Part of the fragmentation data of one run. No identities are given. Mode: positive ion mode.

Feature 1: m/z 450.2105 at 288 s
100.116 414;
108.061 523;
123.060 507;
129.067 406;
131.053 414;
151.888 390;
205.104 390;
226.066 460;
234.109 414;
235.903 421;
272.127 414;
299.106 406;
373.200 406;
450.208 999

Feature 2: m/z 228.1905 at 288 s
97.008 439;
100.958 318;
104.961 345;
121.950 401;
156.079 327;
170.094 430;
171.101 373;
172.107 999;
210.125 168

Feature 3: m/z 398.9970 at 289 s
127.014 999;
148.074 608;
165.111 608;
216.963 532;
231.061 467;
237.072 478;
244.923 586;
263.986 619;
288.898 521;
292.108 489;
308.930 478;
353.855 467;
358.140 489;
379.280 554

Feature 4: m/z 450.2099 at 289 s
107.050 526;
108.056 679;
145.066 566;
167.076 613;
194.069 606;
208.088 839;
209.093 906;
222.106 539;
223.106 586;
241.110 526;
269.096 733;
270.102 999;
271.109 546;
343.172 593

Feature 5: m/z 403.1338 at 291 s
124.846 280;
143.098 252;
145.102 220;
187.124 234;
201.049 229;
211.016 238;
212.019 261;
245.147 220;
297.030 238;
330.068 312;
355.073 458;
358.154 252;
373.094 999;
388.097 335

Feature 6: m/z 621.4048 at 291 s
211.078 910;
229.119 660;
242.949 732;
295.187 857;
383.673 643;
383.805 660;
387.918 713;
389.060 678;
410.105 767;
414.178 643;
472.773 678;
577.325 946;
584.607 625;
587.822 999

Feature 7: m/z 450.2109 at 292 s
128.061 234;
129.070 210;
131.053 240;
145.065 482;
165.070 210;
194.072 248;
207.077 338;
222.101 511;
269.097 299;
270.103 435;
283.107 222;
284.119 248;
315.136 250;
450.216 999

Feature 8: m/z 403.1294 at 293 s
183.025 602;
193.013 534;
203.067 793;
257.088 739;
282.054 488;
287.067 473;
301.071 640;
327.078 473;
330.066 541;
338.198 473;
359.074 694;
373.087 999;
374.091 648;
375.099 541

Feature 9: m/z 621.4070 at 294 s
149.020 774;
182.928 919;
202.105 790;
237.759 854;
273.167 870;
291.122 806;
406.903 838;
416.787 758;
447.988 725;
500.760 725;
520.136 774;
536.519 790;
553.422 822;
619.251 999

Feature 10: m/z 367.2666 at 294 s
56.023 318;
92.025 261;
98.057 229;
118.069 257;
132.900 229;
150.943 238;
170.157 280;
184.167 999;
190.791 238;
196.111 364;
197.141 294;
207.027 313;
235.090 318;
240.186 271

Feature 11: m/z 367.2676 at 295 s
79.960 189;
106.073 382;
110.094 231;
114.092 299;
132.082 189;
144.078 197;
145.049 189;
169.902 227;
170.152 458;
184.166 999;
196.110 375;
197.112 204;
204.016 242;
306.224 216

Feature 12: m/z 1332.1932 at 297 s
213.267 239;
219.082 257;
315.114 275;
411.220 634;
513.715 257;
537.385 269;
671.342 239;
841.192 299;
877.229 239;
943.990 999;
944.990 347;
959.136 341;
1137.006 305;
1195.079 239

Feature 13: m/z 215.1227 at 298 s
79.873 888;
103.051 759;
121.934 426;
122.969 851;
140.050 721;
147.106 684;
155.012 666;
156.065 870;
170.079 481;
184.100 999;
188.027 666;
202.025 92

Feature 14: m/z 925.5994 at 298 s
155.000 49;
321.934 66;
452.938 50;
507.876 51;
537.395 50;
538.397 78;
565.965 80;
677.960 95;
789.966 100;
790.008 115;
790.990 64;
922.009 999;
923.013 350;
924.016 95

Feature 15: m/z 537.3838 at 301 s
112.908 295;
138.085 360;
140.916 336;
215.071 270;
218.950 295;
253.038 262;
268.151 344;
311.271 279;
316.097 410;
327.108 287;
402.048 303;
439.056 295;
531.740 336;
537.392 999

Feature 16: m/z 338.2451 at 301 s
55.016 228;
116.061 193;
117.057 205;
132.080 236;
133.087 275;
149.042 452;
152.038 240;
154.960 201;
166.070 374;
208.110 291;
240.903 252;
318.235 189;
320.238 999;
321.236 421

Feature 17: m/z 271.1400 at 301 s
95.048 999;
116.077 460;
133.098 424;
133.967 354;
138.968 371;
144.911 345;
146.863 398;
159.026 469;
163.985 460;
173.124 486;
184.107 407;
194.076 504;
199.131 354;
234.090 398

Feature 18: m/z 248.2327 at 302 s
81.051 131;
106.063 209;
107.070 166;
120.079 393;
149.122 135;
162.126 284;
163.138 153;
174.949 166;
176.136 157;
191.170 183;
204.173 157;
205.187 201;
238.874 192;
248.236 999

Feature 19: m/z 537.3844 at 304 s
136.990 656;
162.970 701;
184.909 656;
202.110 686;
226.961 671;
270.876 671;
276.986 701;
278.210 805;
299.922 790;
348.413 835;
353.069 790;
359.048 671;
369.008 776;
382.940 999

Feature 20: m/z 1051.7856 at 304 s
102.992 282;
129.053 205;
395.098 196;
415.187 182;
449.506 258;
537.393 999;
537.432 229;
538.404 287;
648.965 182;
676.893 205;
687.748 182;
763.266 287;
854.488 191;
943.999 497

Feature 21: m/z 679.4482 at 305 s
90.075 703;
278.230 777;
285.168 666;
292.148 740;
335.148 703;
369.175 814;
427.501 666;
438.205 629;
459.004 703;
485.077 648;
496.981 629;
528.078 999;
570.126 721;
626.223 777

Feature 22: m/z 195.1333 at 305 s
106.063 159;
106.077 159;
120.936 162;
121.033 159;
123.996 166;
129.005 166;
134.059 999;
138.947 176;
138.966 138;
150.055 626;
151.061 342;
152.060 176;
166.084 169;
181.099 166

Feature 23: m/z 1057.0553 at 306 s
136.072 765;
538.378 324;
555.380 333;
649.040 378;
660.188 414;
727.791 405;
733.128 369;
762.029 414;
818.692 333;
833.089 342;
891.665 360;
943.980 378;
944.976 999;
976.615 378

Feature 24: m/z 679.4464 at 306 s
134.999 39;
168.142 41;
216.980 35;
273.160 52;
289.016 46;
292.801 40;
332.000 47;
344.124 38;
371.954 35;
413.186 42;
455.411 41;
594.747 37;
663.516 36;
679.456 999

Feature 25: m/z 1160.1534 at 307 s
116.951 239;
237.182 250;
238.108 250;
239.080 233;
239.117 239;
239.161 999;
240.158 239;
285.121 283;
549.285 350;
743.674 239;
790.806 250;
792.346 228;
836.488 228;
944.001 500

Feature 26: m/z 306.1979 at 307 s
122.036 453;
134.943 157;
135.119 157;
137.059 999;
137.097 142;
138.063 179;
139.071 145;
156.097 163;
170.146 151;
210.129 259;
222.100 136;
224.894 130;
233.132 123;
236.897 139

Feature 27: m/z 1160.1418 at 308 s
199.892 211;
235.169 197;
239.164 999;
240.161 530;
242.075 216;
283.122 192;
623.969 192;
700.180 263;
792.828 216;
823.586 206;
921.998 202;
943.987 333;
946.001 197;
947.575 202

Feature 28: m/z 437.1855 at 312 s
109.100 490;
145.047 462;
153.115 490;
197.084 660;
202.108 434;
208.912 452;
213.951 631;
241.082 415;
265.054 415;
303.123 999;
332.937 443;
383.872 443;
406.964 500;
433.958 518

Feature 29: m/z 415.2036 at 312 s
107.086 343;
117.068 208;
119.086 999;
120.089 532;
135.091 185;
142.076 181;
196.114 197;
202.105 204;
206.835 208;
232.989 185;
253.010 197;
369.881 189;
370.862 235;
413.316 262

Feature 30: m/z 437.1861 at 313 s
106.073 426;
121.994 360;
135.075 389;
143.091 448;
160.003 389;
178.055 397;
193.085 397;
197.944 375;
210.789 426;
214.094 404;
302.135 463;
303.115 999;
304.117 537;
432.914 360

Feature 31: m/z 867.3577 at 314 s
144.925 48;
166.205 46;
247.140 46;
257.120 44;
437.187 82;
452.944 61;
453.166 999;
454.170 269;
454.240 45;
455.167 268;
456.158 67;
458.160 45;
534.773 47;
569.708 46

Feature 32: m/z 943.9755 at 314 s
119.081 400;
226.944 476;
263.000 438;
386.117 523;
395.082 447;
419.245 476;
437.197 609;
438.197 999;
514.081 428;
516.149 485;
532.419 476;
635.874 409;
763.102 476;
777.176 504

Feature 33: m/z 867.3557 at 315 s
165.073 36;
215.958 55;
276.215 39;
299.084 42;
332.886 40;
353.140 46;
368.890 41;
395.830 49;
453.165 999;
454.167 420;
455.175 137;
456.184 40;
591.011 37;
614.973 39

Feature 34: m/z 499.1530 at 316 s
119.076 390;
124.991 999;
125.057 450;
143.003 490;
152.987 410;
184.136 649;
207.064 420;
235.062 509;
261.086 390;
277.071 470;
277.169 679;
299.115 430;
306.165 390;
359.180 420

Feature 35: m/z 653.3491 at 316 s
45.942 144;
190.917 150;
211.981 118;
238.068 154;
240.149 144;
303.104 138;
366.783 131;
402.043 147;
413.020 211;
436.989 147;
437.192 999;
438.191 496;
496.249 118;
519.238 118

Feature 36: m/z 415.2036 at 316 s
91.056 65;
103.057 65;
104.061 64;
107.085 179;
107.100 69;
117.069 159;
119.086 999;
120.088 102;
133.067 64;
135.082 108;
136.088 73;
160.999 65;
195.104 67;
241.125 65

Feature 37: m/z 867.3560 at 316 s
326.892 143;
347.990 190;
348.302 178;
371.072 163;
435.925 182;
437.199 182;
440.826 147;
453.165 999;
454.164 274;
455.166 178;
460.669 166;
562.359 230;
612.898 174;
682.721 163

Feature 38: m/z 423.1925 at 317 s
123.120 762;
145.071 796;
156.030 677;
199.074 796;
209.779 660;
214.120 677;
224.835 779;
262.771 881;
272.944 711;
313.201 999;
318.874 677;
331.232 711;
354.016 965;
386.059 677

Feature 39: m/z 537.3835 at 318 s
179.115 721;
203.105 655;
249.914 671;
250.918 737;
265.884 852;
329.023 688;
341.280 884;
349.187 704;
365.058 819;
380.844 737;
390.290 753;
435.880 655;
513.070 770;
523.242 999

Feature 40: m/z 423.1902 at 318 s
56.953 806;
163.998 684;
179.219 648;
199.088 666;
214.913 771;
222.029 701;
222.905 946;
266.179 701;
272.326 771;
317.078 666;
335.984 684;
343.117 631;
358.939 771;
362.178 999

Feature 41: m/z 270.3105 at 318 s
100.130 251;
109.012 294;
136.100 276;
156.174 282;
158.190 999;
177.056 251;
184.079 313;
185.115 276;
194.912 313;
209.039 319;
213.128 264;
224.158 325;
232.874 270;
270.314 975

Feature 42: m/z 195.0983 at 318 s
94.037 325;
95.047 406;
107.068 349;
120.987 309;
121.029 999;
122.032 268;
122.932 398;
132.060 333;
147.116 414;
150.057 300;
156.956 382;
165.083 390;
170.968 495;
180.091 276

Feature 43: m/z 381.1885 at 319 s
140.050 60;
142.065 112;
217.088 204;
218.097 325;
219.101 97;
220.110 190;
221.121 61;
233.084 67;
235.124 98;
246.091 179;
249.078 95;
261.097 64;
263.117 999;
264.120 293

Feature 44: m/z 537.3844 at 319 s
150.071 864;
183.958 999;
212.243 768;
212.922 749;
279.164 768;
279.234 941;
287.037 787;
294.224 768;
297.239 826;
386.250 691;
395.482 787;
484.561 749;
507.903 653;
516.290 672

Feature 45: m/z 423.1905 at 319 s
109.979 769;
140.918 721;
153.078 868;
167.073 917;
192.113 884;
217.976 671;
220.933 688;
222.050 950;
254.135 655;
265.890 999;
276.159 786;
286.097 704;
313.205 737;
323.991 868

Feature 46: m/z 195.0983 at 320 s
87.949 398;
95.046 490;
96.051 208;
104.949 331;
121.030 999;
121.101 257;
122.027 294;
123.084 239;
134.057 270;
135.071 264;
137.056 202;
138.952 349;
139.034 288;
149.055 306

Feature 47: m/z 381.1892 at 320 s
115.053 46;
142.065 120;
217.088 160;
218.095 352;
219.101 44;
220.112 147;
221.116 46;
232.076 35;
235.120 65;
246.092 80;
249.080 96;
263.117 999;
264.122 168;
381.195 301

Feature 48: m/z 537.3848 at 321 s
137.057 639;
166.161 917;
193.154 704;
218.990 819;
222.943 901;
228.123 622;
280.102 819;
313.195 688;
330.204 622;
331.217 999;
352.186 884;
369.211 606;
395.469 737;
411.234 639

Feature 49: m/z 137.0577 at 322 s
79.095 118;
93.997 169;
94.042 999;
94.055 282;
95.042 148;
114.114 84;
121.087 215;
122.035 367;
122.059 245;
123.040 215;
135.040 46;
137.058 350

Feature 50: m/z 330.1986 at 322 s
122.040 999;
123.036 752;
125.102 435;
136.858 564;
137.060 969;
138.061 415;
151.143 504;
195.123 445;
214.111 396;
228.121 653;
230.136 406;
234.081 485;
245.141 524;
246.136 653

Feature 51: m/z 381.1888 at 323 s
58.064 181;
137.057 246;
216.075 165;
217.062 162;
217.087 265;
218.097 598;
219.098 175;
220.112 317;
221.122 346;
235.110 191;
236.098 207;
246.093 262;
263.116 999;
264.121 349

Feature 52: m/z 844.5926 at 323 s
330.208 37;
537.393 999;
538.395 283;
539.395 162

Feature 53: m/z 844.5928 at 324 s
133.884 39;
274.138 38;
285.326 42;
334.216 38;
369.207 38;
387.906 43;
421.175 43;
438.451 40;
455.106 49;
537.391 999;
538.394 350;
539.400 183;
539.492 38;
607.891 42

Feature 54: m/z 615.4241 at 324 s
61.933 348;
85.873 424;
137.060 999;
192.082 356;
243.902 522;
256.906 462;
275.131 340;
307.149 620;
364.077 386;
414.146 454;
424.067 348;
462.940 356;
498.962 409;
500.101 356

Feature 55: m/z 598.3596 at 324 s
61.902 468;
234.997 446;
236.291 606;
276.205 436;
291.153 999;
291.193 574;
292.157 638;
327.205 436;
330.202 489;
332.069 712;
386.997 510;
449.725 542;
451.436 478;
480.149 446

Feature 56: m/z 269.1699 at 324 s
104.957 448;
119.085 355;
121.098 420;
133.077 495;
135.084 999;
136.125 364;
149.097 355;
149.131 476;
162.107 467;
162.970 373;
166.082 430;
167.135 467;
196.108 373;
253.035 411

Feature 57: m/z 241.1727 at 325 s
112.029 250;
137.057 344;
142.061 379;
151.070 379;
167.073 362;
171.104 999;
172.107 749;
177.024 301;
183.960 284;
184.114 388;
193.082 431;
194.906 293;
215.070 310;
225.118 336

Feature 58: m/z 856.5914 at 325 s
265.984 183;
303.115 187;
343.198 175;
437.196 907;
438.192 545;
439.202 406;
486.758 179;
537.394 999;
538.388 370;
539.389 175;
540.384 171;
587.131 171;
635.758 183;
644.045 195

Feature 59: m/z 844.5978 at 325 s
322.745 79;
354.918 83;
384.878 87;
400.843 106;
438.201 94;
453.964 88;
470.961 92;
478.986 85;
490.396 110;
537.085 81;
537.393 999;
538.402 344;
539.396 122;
626.961 87

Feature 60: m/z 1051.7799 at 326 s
54.043 81;
129.051 80;
144.061 78;
373.141 97;
437.176 74;
467.116 100;
480.843 78;
501.650 73;
537.393 999;
538.396 609;
539.401 182;
540.400 90;
787.870 80;
966.497 85

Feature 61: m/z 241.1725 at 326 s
71.886 999;
103.063 753;
107.092 688;
128.058 639;
133.058 672;
137.067 819;
143.992 672;
168.858 672;
169.078 639;
171.105 622;
172.107 704;
179.146 704;
197.132 753;
227.093 688

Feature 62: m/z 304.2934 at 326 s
87.115 221;
137.059 424;
162.911 186;
172.107 199;
190.076 234;
194.978 212;
197.088 137;
212.237 999;
213.235 141;
227.108 159;
227.883 159;
235.090 221;
293.142 137;
302.287 340

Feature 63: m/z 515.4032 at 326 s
74.937 344;
100.054 434;
102.091 483;
105.003 344;
115.023 467;
119.013 450;
143.018 999;
146.022 360;
160.986 377;
165.098 344;
171.981 467;
236.171 418;
374.111 679;
445.237 385

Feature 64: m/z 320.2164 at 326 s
75.035 217;
105.071 212;
122.035 221;
126.951 382;
132.877 207;
137.059 999;
138.005 250;
181.922 207;
216.980 349;
234.996 193;
245.908 240;
262.048 198;
282.887 193;
300.152 212

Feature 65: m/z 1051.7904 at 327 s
132.907 50;
279.077 41;
441.154 43;
512.330 41;
515.470 41;
537.389 999;
537.451 56;
538.395 279;
539.395 126;
540.378 52;
608.705 42;
684.218 53;
719.412 46;
829.319 49

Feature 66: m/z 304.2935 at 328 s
91.054 142;
100.958 132;
125.889 129;
134.099 129;
138.888 121;
148.107 124;
160.113 129;
195.905 124;
196.998 129;
212.235 999;
259.079 119;
288.144 119;
301.087 127;
304.294 214

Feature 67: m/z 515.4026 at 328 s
105.000 280;
115.019 264;
143.017 999;
159.095 248;
192.137 217;
240.930 223;
245.864 269;
274.896 233;
301.177 207;
307.381 233;
374.796 207;
409.162 254;
418.499 212;
440.880 228

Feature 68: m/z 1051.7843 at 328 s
351.227 47;
508.921 45;
535.080 48;
535.831 43;
536.240 47;
537.310 40;
537.393 999;
537.629 40;
538.393 374;
539.394 106;
540.396 50;
560.146 43;
674.409 45;
713.068 45

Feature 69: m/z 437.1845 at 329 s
113.134 407;
133.065 699;
134.067 999;
203.028 407;
221.949 416;
223.830 407;
241.035 451;
244.104 469;
250.004 380;
331.866 416;
338.227 416;
391.183 425;
391.230 398;
396.816 460

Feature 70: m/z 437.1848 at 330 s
56.961 366;
107.085 453;
123.109 374;
133.066 410;
140.144 323;
184.063 330;
221.060 366;
274.023 366;
275.095 359;
281.076 374;
303.117 999;
311.292 338;
326.849 417;
338.846 374

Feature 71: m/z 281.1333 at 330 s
96.083 283;
105.070 512;
105.089 253;
106.071 271;
116.964 241;
117.956 235;
133.063 999;
133.093 229;
134.064 271;
191.112 283;
197.124 361;
198.126 271;
205.101 301;
219.008 229

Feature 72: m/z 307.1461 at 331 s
122.035 396;
137.057 999;
137.072 531;
159.100 341;
165.982 333;
176.133 365;
181.110 380;
193.010 365;
213.244 341;
221.125 420;
221.955 349;
245.188 365;
250.937 341;
257.177 436

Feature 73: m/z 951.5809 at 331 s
134.068 52;
220.262 48;
257.921 42;
385.277 44;
387.746 42;
436.193 55;
437.193 999;
438.190 162;
438.814 51;
439.190 64;
536.961 42;
537.390 210;
538.391 59;
539.415 49

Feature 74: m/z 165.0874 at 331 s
106.067 528;
107.074 451;
123.049 999;
130.009 605

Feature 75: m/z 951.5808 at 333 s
183.928 296;
323.157 285;
427.221 335;
435.175 519;
436.177 514;
437.189 826;
537.155 262;
537.392 999;
538.394 575;
539.401 307;
735.545 279;
750.502 329;
775.079 279;
777.242 268

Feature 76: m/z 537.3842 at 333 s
107.082 771;
207.141 894;
208.105 946;
230.780 753;
258.132 789;
262.955 753;
285.179 753;
296.906 876;
321.934 753;
335.148 999;
408.008 806;
440.396 806;
450.106 753;
534.327 753

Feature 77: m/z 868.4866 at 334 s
260.238 36;
266.949 34;
354.968 34;
367.389 36;
369.705 32;
394.718 30;
490.498 31;
527.077 34;
537.392 999;
538.395 321;
539.400 115;
540.393 83;
594.787 32;
833.734 31

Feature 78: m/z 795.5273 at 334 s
225.038 186;
283.122 279;
285.111 235;
296.087 230;
385.160 181;
492.793 191;
511.304 181;
537.395 715;
539.395 191;
539.714 255;
644.986 186;
682.357 181;
767.606 245;
795.537 999

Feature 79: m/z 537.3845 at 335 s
129.993 132;
131.080 108;
134.987 101;
147.101 127;
203.099 122;
292.805 113;
314.006 101;
325.164 110;
357.914 106;
363.042 115;
365.941 118;
398.229 137;
410.847 135;
537.391 999

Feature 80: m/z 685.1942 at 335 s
173.074 214;
195.056 210;
236.169 210;
239.126 263;
261.994 273;
298.034 404;
301.046 219;
354.099 999;
355.098 219;
356.097 556;
357.200 219;
372.097 302;
467.241 253;
539.399 239

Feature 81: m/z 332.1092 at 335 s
47.953 310;
121.009 322;
123.043 299;
124.051 367;
148.061 305;
154.017 999;
156.018 322;
167.067 339;
170.071 310;
189.937 412;
196.081 356;
212.071 446;
232.038 299;
276.054 773

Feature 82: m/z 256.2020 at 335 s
119.971 117;
127.975 110;
156.084 117;
161.904 117;
170.095 149;
171.104 999;
172.073 121;
172.115 130;
184.110 167;
184.144 105;
195.154 119;
212.153 117;
243.231 117;
256.206 382

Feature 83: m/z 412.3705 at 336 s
102.090 304;
107.088 311;
123.115 337;
133.064 318;
145.097 331;
202.113 423;
216.984 298;
255.231 999;
283.254 503;
312.293 384;
313.216 304;
313.284 324;
343.250 351;
366.348 370

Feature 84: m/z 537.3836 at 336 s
130.120 703;
162.980 843;
186.953 827;
201.076 796;
225.005 765;
232.931 749;
234.179 967;
297.116 671;
303.958 765;
312.839 999;
343.147 874;
397.340 781;
404.490 765;
459.196 703

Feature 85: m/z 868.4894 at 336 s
263.911 39;
268.855 45;
321.827 42;
350.087 42;
353.151 45;
369.204 63;
423.228 48;
536.016 48;
537.395 999;
537.460 49;
538.396 298;
539.396 132;
595.690 44;
666.797 40

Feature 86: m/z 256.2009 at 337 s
97.990 135;
101.954 98;
121.991 106;
150.161 117;
155.005 117;
170.084 98;
171.103 999;
184.909 122;
185.118 170;
188.972 95;
194.904 130;
203.090 111;
212.100 109;
234.953 135

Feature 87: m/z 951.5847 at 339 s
303.025 89;
338.975 106;
361.227 79;
399.907 70;
437.192 999;
437.502 81;
438.196 364;
440.763 79;
537.393 877;
538.401 388;
539.397 144;
735.669 95;
735.912 74;
763.531 79

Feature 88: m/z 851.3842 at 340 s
120.086 441;
227.094 558;
311.900 480;
339.132 460;
354.012 460;
373.299 519;
389.971 450;
437.190 519;
438.221 862;
517.806 441;
537.398 999;
635.954 480;
676.013 480;
808.004 509

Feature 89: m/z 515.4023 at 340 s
105.001 436;
111.981 234;
115.019 266;
117.054 319;
119.013 223;
133.034 244;
143.014 999;
144.018 537;
145.009 292;
213.125 229;
255.103 239;
321.159 250;
348.952 287;
374.816 234

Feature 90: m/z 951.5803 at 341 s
216.995 176;
234.977 142;
324.252 190;
392.321 166;
407.284 173;
437.193 999;
438.199 359;
438.238 190;
438.363 152;
493.676 156;
537.389 576;
539.391 305;
603.115 152;
837.121 166

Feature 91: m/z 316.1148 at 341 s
91.048 462;
110.978 435;
144.960 462;
146.070 472;
161.097 444;
162.970 703;
183.987 435;
201.101 435;
216.983 888;
220.918 537;
235.009 574;
237.903 601;
260.055 999;
270.123 444

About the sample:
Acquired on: maXis
Run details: run type: standard; extract: methanol; dose: 10 µM
Study: NIH Pharmacologically Active Library
